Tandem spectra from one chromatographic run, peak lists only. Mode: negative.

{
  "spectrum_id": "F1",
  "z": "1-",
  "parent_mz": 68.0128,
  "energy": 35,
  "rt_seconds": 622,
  "Mz": [68.0129, 50.0024, 53.0850, 63.7021, 59.0846, 61.0892, 53.0467],
  "height": [1.00, 0.38, 0.03, 0.03, 0.03, 0.02, 0.02]
}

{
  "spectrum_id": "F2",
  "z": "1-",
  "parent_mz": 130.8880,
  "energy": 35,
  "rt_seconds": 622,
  "Mz": [130.8881, 131.0349],
  "height": [1.00, 0.01]
}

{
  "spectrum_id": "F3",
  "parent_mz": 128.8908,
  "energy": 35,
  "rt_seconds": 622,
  "Mz": [128.8909],
  "height": [1.00]
}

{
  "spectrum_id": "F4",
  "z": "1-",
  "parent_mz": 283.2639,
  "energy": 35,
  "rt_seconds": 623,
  "Mz": [283.2640, 189.1024, 138.0024, 205.9817, 263.9156, 64.0000, 229.7668, 116.9356, 147.0443],
  "height": [1.00, 0.01, 0.01, 0.01, 0.01, 0.01, 0.01, 0.01, 0.01]
}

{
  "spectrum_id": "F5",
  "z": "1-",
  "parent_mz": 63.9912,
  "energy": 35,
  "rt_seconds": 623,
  "Mz": [63.9913],
  "height": [1.00]
}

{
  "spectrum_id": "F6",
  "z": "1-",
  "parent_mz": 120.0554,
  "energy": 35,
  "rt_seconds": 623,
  "Mz": [120.0555, 61.9871, 65.0132, 72.0050, 79.9561, 68.0960, 93.0078],
  "height": [1.00, 0.27, 0.06, 0.06, 0.06, 0.05, 0.05]
}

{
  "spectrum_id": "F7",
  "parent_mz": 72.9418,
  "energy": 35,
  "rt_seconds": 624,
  "Mz": [72.9418, 69.1734, 70.5619, 69.0862],
  "height": [1.00, 0.07, 0.06, 0.06]
}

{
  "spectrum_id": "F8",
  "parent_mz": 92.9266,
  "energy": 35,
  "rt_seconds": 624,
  "Mz": [92.9267, 65.0133],
  "height": [1.00, 0.03]
}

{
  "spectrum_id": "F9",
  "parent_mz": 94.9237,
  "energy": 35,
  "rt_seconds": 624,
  "Mz": [76.9688, 94.9238],
  "height": [1.00, 0.14]
}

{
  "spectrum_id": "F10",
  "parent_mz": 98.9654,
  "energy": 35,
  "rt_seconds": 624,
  "Mz": [60.9918, 70.2504, 67.3535, 56.8989, 67.3008, 69.4183, 80.2022, 70.2480, 51.4480, 73.4043],
  "height": [1.00, 0.77, 0.73, 0.70, 0.67, 0.66, 0.62, 0.61, 0.60, 0.59]
}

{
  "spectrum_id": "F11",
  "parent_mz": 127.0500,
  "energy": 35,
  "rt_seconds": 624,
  "Mz": [127.0501, 81.0445, 57.9831, 52.8942, 120.0396],
  "height": [1.00, 0.14, 0.01, 0.01, 0.01]
}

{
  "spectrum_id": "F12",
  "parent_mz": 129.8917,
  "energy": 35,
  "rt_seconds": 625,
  "Mz": [129.8919, 65.0133, 89.0131],
  "height": [1.00, 0.02, 0.01]
}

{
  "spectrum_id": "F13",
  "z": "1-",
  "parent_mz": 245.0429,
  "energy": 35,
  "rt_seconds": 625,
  "Mz": [245.0428, 152.9948, 78.9577, 171.0054, 96.9683],
  "height": [1.00, 0.89, 0.62, 0.40, 0.04]
}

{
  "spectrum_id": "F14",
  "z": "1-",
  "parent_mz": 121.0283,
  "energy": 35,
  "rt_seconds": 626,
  "Mz": [121.0284, 65.9972, 92.9585, 76.0382, 95.8758, 63.9398],
  "height": [1.00, 0.35, 0.26, 0.21, 0.15, 0.14]
}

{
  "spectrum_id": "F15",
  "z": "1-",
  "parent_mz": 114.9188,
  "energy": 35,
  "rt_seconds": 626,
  "Mz": [114.9191, 71.0489, 71.0125, 78.9174],
  "height": [1.00, 0.04, 0.03, 0.03]
}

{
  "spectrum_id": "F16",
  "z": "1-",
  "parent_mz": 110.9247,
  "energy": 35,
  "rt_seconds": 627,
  "Mz": [110.9248, 102.8990, 72.9511, 51.9960],
  "height": [1.00, 0.01, 0.01, 0.01]
}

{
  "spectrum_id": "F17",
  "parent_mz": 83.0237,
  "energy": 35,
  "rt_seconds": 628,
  "Mz": [83.0238, 66.9579, 81.0333],
  "height": [1.00, 0.01, 0.01]
}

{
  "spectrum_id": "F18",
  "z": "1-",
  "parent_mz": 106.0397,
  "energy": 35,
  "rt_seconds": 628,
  "Mz": [106.0398, 65.0132, 64.0180, 59.9952, 72.9643, 65.9150, 69.9148, 69.9324],
  "height": [1.00, 0.16, 0.10, 0.02, 0.01, 0.01, 0.01, 0.01]
}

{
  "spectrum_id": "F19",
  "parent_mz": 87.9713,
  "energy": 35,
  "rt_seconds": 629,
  "Mz": [70.9448, 63.5492, 66.3610, 52.8504, 72.1943, 57.3579],
  "height": [1.00, 0.75, 0.66, 0.61, 0.54, 0.53]
}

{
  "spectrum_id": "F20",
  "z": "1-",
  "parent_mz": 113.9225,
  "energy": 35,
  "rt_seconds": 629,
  "Mz": [113.9226, 72.0078, 89.8773],
  "height": [1.00, 0.08, 0.04]
}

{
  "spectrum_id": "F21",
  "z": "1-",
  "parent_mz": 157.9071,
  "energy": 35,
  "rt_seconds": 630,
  "Mz": [61.9871, 157.9072],
  "height": [1.00, 0.72]
}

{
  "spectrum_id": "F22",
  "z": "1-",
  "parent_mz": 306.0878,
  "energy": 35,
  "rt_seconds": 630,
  "Mz": [72.9418, 268.0137, 224.2247, 68.9106, 69.0094, 78.9578, 70.9449, 68.8799, 213.9405, 61.9939, 68.8888],
  "height": [1.00, 0.56, 0.46, 0.37, 0.35, 0.35, 0.33, 0.29, 0.28, 0.27, 0.23]
}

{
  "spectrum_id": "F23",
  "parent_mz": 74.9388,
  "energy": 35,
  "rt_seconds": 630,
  "Mz": [74.9389, 72.9918],
  "height": [1.00, 0.19]
}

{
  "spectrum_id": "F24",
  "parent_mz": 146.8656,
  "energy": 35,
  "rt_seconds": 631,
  "Mz": [146.8656, 74.9388, 85.0284, 84.9095, 77.0458, 101.0212],
  "height": [1.00, 0.01, 0.01, 0.01, 0.01, 0.01]
}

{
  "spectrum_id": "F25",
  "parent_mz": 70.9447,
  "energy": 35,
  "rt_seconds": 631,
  "Mz": [70.9448, 58.5294, 66.7254, 50.2454, 63.5236],
  "height": [1.00, 0.08, 0.08, 0.06, 0.06]
}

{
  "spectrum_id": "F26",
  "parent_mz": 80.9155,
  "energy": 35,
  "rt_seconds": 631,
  "Mz": [80.9155, 80.9639, 81.0445],
  "height": [1.00, 0.01, 0.01]
}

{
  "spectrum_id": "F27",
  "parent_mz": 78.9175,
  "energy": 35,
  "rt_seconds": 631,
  "Mz": [78.9176],
  "height": [1.00]
}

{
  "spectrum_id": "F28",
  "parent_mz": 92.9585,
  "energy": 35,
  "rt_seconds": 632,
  "Mz": [92.9586, 65.0133, 65.9971, 74.9894],
  "height": [1.00, 0.30, 0.15, 0.11]
}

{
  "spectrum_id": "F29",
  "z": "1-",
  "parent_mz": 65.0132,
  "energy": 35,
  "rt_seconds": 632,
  "Mz": [65.0133, 57.2810, 50.0088],
  "height": [1.00, 0.01, 0.01]
}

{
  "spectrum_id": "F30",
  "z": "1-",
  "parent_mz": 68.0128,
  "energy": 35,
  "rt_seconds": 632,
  "Mz": [68.0129, 50.0024, 58.8531, 53.5267, 66.2781],
  "height": [1.00, 0.35, 0.03, 0.03, 0.03]
}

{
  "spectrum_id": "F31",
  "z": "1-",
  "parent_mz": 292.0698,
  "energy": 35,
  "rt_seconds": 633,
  "Mz": [218.7744, 218.7637, 72.1855, 72.2082, 206.6679, 141.2897, 123.6806, 168.4475, 157.2599, 58.6627, 67.1815, 69.4219, 178.9582, 53.3820],
  "height": [1.00, 0.37, 0.35, 0.34, 0.33, 0.31, 0.30, 0.29, 0.27, 0.26, 0.25, 0.25, 0.24, 0.23]
}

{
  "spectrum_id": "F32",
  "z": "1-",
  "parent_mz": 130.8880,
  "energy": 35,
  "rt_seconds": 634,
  "Mz": [130.8881, 131.0350],
  "height": [1.00, 0.01]
}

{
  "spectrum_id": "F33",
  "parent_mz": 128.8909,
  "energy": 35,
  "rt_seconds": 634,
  "Mz": [128.8910],
  "height": [1.00]
}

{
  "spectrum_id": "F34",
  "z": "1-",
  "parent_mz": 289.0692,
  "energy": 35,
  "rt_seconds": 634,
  "Mz": [289.0692, 253.0932, 214.9258, 250.9031, 252.8996, 232.9244, 236.1207, 92.0990, 128.1480, 90.9421, 56.9941, 62.9619, 117.9600, 100.8833],
  "height": [1.00, 0.13, 0.13, 0.10, 0.09, 0.07, 0.07, 0.06, 0.06, 0.06, 0.05, 0.05, 0.05, 0.05]
}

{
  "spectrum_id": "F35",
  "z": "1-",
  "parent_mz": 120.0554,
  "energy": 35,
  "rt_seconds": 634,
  "Mz": [120.0555, 61.9871, 76.0383, 54.0828, 89.9839],
  "height": [1.00, 0.39, 0.09, 0.06, 0.05]
}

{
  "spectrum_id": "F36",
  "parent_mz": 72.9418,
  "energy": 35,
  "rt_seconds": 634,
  "Mz": [72.9418, 66.5291, 54.7719, 66.5712, 52.0940],
  "height": [1.00, 0.06, 0.06, 0.06, 0.06]
}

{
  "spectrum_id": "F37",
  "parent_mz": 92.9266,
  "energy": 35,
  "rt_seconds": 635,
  "Mz": [92.9267, 65.0132, 78.0167, 87.9718, 73.0103, 66.9832],
  "height": [1.00, 0.02, 0.02, 0.02, 0.01, 0.01]
}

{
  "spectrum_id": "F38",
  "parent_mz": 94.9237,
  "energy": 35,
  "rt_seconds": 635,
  "Mz": [76.9687, 94.9237],
  "height": [1.00, 0.14]
}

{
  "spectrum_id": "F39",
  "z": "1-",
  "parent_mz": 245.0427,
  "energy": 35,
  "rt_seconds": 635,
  "Mz": [245.0428, 152.9948, 78.9577, 171.0055, 96.9683],
  "height": [1.00, 0.82, 0.54, 0.37, 0.04]
}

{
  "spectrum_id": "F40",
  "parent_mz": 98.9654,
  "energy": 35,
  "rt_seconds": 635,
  "Mz": [69.9549, 83.6003, 88.6284, 76.5049, 82.2624, 83.7469, 70.6716],
  "height": [1.00, 0.99, 0.98, 0.98, 0.92, 0.87, 0.84]
}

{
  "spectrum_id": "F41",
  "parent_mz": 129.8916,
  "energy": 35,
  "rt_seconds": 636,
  "Mz": [129.8918, 65.0133],
  "height": [1.00, 0.02]
}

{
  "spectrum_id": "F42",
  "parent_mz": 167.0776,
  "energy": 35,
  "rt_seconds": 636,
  "Mz": [80.9639, 149.0671, 122.0843, 132.8667, 167.0777, 79.9561],
  "height": [1.00, 0.47, 0.40, 0.38, 0.13, 0.06]
}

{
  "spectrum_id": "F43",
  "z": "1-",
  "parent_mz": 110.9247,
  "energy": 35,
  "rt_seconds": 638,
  "Mz": [110.9247, 70.0198, 73.0797, 69.9137, 73.0983],
  "height": [1.00, 0.01, 0.01, 0.01, 0.01]
}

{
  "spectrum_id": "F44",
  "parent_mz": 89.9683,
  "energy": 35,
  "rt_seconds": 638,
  "Mz": [72.3583, 72.3873, 69.2402, 75.6883, 69.3749, 56.3342, 72.3156, 69.2582, 72.9420, 72.2994],
  "height": [1.00, 0.95, 0.92, 0.86, 0.79, 0.79, 0.79, 0.78, 0.77, 0.74]
}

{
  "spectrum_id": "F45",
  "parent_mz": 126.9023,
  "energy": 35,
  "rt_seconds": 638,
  "Mz": [126.9024, 80.8685, 81.0445, 69.0218],
  "height": [1.00, 0.03, 0.03, 0.02]
}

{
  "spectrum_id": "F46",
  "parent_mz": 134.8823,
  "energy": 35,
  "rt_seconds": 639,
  "Mz": [134.8824, 75.0075, 72.9917, 89.0231, 59.0126, 99.9245],
  "height": [1.00, 0.38, 0.04, 0.04, 0.03, 0.02]
}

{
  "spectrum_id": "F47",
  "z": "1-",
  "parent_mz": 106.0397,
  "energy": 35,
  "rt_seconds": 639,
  "Mz": [106.0398, 65.0132, 64.0180, 59.9952],
  "height": [1.00, 0.18, 0.11, 0.02]
}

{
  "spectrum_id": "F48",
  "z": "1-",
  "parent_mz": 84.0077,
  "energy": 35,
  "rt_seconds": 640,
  "Mz": [69.0451, 72.0745, 69.0610],
  "height": [1.00, 0.95, 0.87]
}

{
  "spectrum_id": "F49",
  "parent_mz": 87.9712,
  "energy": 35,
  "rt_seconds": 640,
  "Mz": [73.2721, 74.1423, 57.4184, 73.1193],
  "height": [1.00, 0.86, 0.83, 0.82]
}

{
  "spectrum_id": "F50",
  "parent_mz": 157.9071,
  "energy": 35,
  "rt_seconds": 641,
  "Mz": [61.9871, 157.9072],
  "height": [1.00, 0.69]
}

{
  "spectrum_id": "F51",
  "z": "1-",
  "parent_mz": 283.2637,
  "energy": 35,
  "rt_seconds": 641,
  "Mz": [283.2640, 189.1022, 71.0613, 104.0658, 95.9427, 127.1259, 251.7296, 186.9195, 210.9347],
  "height": [1.00, 0.01, 0.01, 0.01, 0.01, 0.01, 0.01, 0.01, 0.01]
}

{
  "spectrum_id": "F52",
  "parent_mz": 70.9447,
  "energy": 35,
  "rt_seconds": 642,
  "Mz": [70.9448, 66.8502, 53.6977, 64.1037],
  "height": [1.00, 0.08, 0.06, 0.06]
}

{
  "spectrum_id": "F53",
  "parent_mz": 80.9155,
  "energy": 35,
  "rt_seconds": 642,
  "Mz": [80.9155, 80.9639, 81.0445],
  "height": [1.00, 0.03, 0.02]
}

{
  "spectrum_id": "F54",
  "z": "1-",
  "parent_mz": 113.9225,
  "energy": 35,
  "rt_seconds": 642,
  "Mz": [113.9226, 96.0077, 84.0993, 72.0079, 98.8708, 52.0316],
  "height": [1.00, 0.04, 0.04, 0.03, 0.03, 0.03]
}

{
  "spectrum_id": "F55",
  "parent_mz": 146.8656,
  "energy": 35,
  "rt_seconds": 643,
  "Mz": [146.8656, 74.9388, 56.9843, 64.0587, 100.9012, 99.0445, 60.0784],
  "height": [1.00, 0.01, 0.01, 0.01, 0.01, 0.01, 0.01]
}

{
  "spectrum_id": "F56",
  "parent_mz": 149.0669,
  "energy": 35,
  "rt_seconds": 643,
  "Mz": [149.0668, 59.0126, 85.9859, 68.0944, 76.0425, 50.9691],
  "height": [1.00, 0.84, 0.14, 0.12, 0.12, 0.12]
}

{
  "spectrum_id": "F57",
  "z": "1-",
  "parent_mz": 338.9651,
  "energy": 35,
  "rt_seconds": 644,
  "Mz": [302.9890, 267.0125, 154.9147, 210.9414, 228.9521, 210.9856, 136.9485, 78.9578, 192.9748, 321.0451, 221.9000, 234.9853, 178.9595, 68.9732, 172.9448, 118.9693, 55.0638, 102.8958],
  "height": [1.00, 0.86, 0.47, 0.34, 0.16, 0.13, 0.11, 0.10, 0.10, 0.08, 0.08, 0.06, 0.04, 0.03, 0.03, 0.03, 0.03, 0.03]
}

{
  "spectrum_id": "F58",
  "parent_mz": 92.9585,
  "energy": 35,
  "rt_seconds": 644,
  "Mz": [92.9586, 73.0102, 67.0844, 71.9279, 55.0489, 54.9655, 54.0444],
  "height": [1.00, 0.10, 0.09, 0.08, 0.08, 0.08, 0.07]
}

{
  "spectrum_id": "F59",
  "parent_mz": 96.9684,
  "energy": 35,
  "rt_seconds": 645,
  "Mz": [60.9919, 79.8910, 90.9395, 56.0502],
  "height": [1.00, 0.59, 0.56, 0.55]
}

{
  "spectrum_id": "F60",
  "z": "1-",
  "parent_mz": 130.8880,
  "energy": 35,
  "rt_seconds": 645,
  "Mz": [130.8881],
  "height": [1.00]
}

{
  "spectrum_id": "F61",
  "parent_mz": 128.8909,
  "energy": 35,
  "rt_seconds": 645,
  "Mz": [128.8909],
  "height": [1.00]
}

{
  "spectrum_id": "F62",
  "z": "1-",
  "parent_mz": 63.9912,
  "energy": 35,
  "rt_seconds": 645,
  "Mz": [63.9913],
  "height": [1.00]
}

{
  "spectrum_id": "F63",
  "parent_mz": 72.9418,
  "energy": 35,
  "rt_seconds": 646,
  "Mz": [72.9418, 69.6308, 69.6879, 60.4988, 61.7682],
  "height": [1.00, 0.06, 0.06, 0.05, 0.05]
}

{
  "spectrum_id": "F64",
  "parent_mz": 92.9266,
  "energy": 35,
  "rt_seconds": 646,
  "Mz": [92.9267, 89.9427, 73.0007],
  "height": [1.00, 0.01, 0.01]
}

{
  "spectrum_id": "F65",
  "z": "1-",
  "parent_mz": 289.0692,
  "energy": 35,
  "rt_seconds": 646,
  "Mz": [289.0696, 214.9255, 218.1457, 253.0933, 250.9028, 252.9002, 232.9242, 75.9056, 101.0232, 97.1318, 115.9747, 190.8599, 60.0312, 79.9042, 203.1433],
  "height": [1.00, 0.27, 0.27, 0.14, 0.13, 0.11, 0.10, 0.08, 0.07, 0.07, 0.07, 0.07, 0.07, 0.07, 0.06]
}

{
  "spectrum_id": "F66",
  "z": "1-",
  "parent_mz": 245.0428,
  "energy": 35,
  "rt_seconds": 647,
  "Mz": [245.0428, 152.9948, 78.9578, 171.0055, 96.9683],
  "height": [1.00, 0.87, 0.57, 0.38, 0.05]
}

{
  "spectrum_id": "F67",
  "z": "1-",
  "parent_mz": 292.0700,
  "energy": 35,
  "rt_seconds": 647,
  "Mz": [118.9169, 142.9811, 62.9689, 210.0872, 52.9659],
  "height": [1.00, 0.98, 0.94, 0.90, 0.80]
}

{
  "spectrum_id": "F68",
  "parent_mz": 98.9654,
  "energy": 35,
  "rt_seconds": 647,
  "Mz": [69.3870, 72.4636, 75.6353, 78.9690, 51.4667],
  "height": [1.00, 0.88, 0.85, 0.85, 0.76]
}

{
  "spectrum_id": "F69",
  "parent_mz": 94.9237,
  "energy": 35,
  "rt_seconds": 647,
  "Mz": [76.9687, 94.9237],
  "height": [1.00, 0.15]
}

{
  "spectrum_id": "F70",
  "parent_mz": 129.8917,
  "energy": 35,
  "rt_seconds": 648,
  "Mz": [129.8918, 65.0132],
  "height": [1.00, 0.02]
}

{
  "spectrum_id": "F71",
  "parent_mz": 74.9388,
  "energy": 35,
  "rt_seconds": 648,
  "Mz": [74.9389, 59.9661, 72.9919, 68.9048],
  "height": [1.00, 0.17, 0.15, 0.12]
}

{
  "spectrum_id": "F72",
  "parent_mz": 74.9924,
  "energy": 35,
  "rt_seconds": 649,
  "Mz": [74.9925, 72.9919, 59.9659],
  "height": [1.00, 0.01, 0.01]
}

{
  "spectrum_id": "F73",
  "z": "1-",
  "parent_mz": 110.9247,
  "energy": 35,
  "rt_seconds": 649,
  "Mz": [110.9248, 73.0617],
  "height": [1.00, 0.01]
}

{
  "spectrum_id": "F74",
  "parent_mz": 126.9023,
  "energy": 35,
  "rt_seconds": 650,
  "Mz": [126.9024, 106.1274, 78.9909, 102.9709, 74.8916],
  "height": [1.00, 0.02, 0.02, 0.02, 0.02]
}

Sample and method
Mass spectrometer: Q Exactive
Sample: time: 48 hours; dose: 90 nM; latitude and longitude as deposited: 48.15 N, 123.01 W; method: HILIC negative mode DDA; material: marine particulate matter on filter; treatment: 13C7,15N-labelled homarine; setting: Puget Sound seawater, 8 m depth, summer
Study: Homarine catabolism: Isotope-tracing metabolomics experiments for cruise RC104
